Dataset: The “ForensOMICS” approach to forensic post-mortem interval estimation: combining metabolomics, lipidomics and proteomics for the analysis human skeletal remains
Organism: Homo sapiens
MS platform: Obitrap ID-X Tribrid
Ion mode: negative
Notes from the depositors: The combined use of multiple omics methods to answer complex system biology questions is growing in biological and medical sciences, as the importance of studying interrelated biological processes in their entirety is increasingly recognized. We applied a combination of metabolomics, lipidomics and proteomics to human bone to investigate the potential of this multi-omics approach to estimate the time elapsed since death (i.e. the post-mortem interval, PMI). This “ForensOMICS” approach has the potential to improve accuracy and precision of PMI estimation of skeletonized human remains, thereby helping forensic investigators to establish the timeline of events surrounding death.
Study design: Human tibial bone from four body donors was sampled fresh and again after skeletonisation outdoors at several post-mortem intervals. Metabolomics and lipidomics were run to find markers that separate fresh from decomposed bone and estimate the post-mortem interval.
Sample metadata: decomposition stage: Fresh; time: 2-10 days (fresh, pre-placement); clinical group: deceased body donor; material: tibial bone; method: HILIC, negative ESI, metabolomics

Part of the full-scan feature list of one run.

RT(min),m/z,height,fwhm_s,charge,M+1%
2.60,368.279,1.1e5,5,-,-
2.60,578.369,1.0e5,5,1,42
2.60,477.176,7.4e4,6,-,-
2.60,565.409,6.3e4,5,1,52
2.60,492.277,5.7e4,5,-,-
2.60,687.155,5.1e4,6,-,-
2.60,484.329,5.0e4,9,-,-
2.60,483.193,5.0e4,5,-,-
2.60,779.398,3.9e4,7,-,-
2.60,601.376,3.7e4,22,-,-
2.60,915.372,3.7e4,5,-,-
2.60,461.292,3.6e4,4,-,-
2.60,893.635,3.2e4,5,-,-
2.60,363.229,3.0e4,4,-,-
2.60,874.737,2.9e4,2,-,-
2.61,768.556,9.5e4,5,1,47
2.61,363.264,8.9e4,5,1,29
2.61,355.284,7.7e4,5,1,28
2.61,361.250,6.7e4,4,-,-
2.61,657.507,5.3e4,4,-,-
2.61,447.144,4.9e4,8,-,-
2.61,358.250,4.7e4,4,-,-
2.61,482.358,4.5e4,4,-,-
2.61,593.365,4.3e4,10,-,-
2.61,396.846,3.9e4,16,-,-
2.61,396.257,3.7e4,5,-,-
2.61,892.631,3.5e4,7,-,-
2.62,387.161,1.4e5,4,-,-
2.62,372.274,1.2e5,5,1,18
2.62,423.273,1.1e5,6,1,39
2.62,683.459,9.7e4,4,1,45
2.62,572.256,9.6e4,5,1,32
2.62,419.351,7.0e4,5,1,40
2.62,552.461,6.1e4,5,1,43
2.62,757.451,5.3e4,3,-,-
2.62,561.301,4.4e4,11,-,-
2.62,355.263,4.4e4,3,1,37
2.62,428.311,4.3e4,4,-,-
2.62,536.235,4.3e4,5,-,-
2.62,612.390,4.2e4,15,-,-
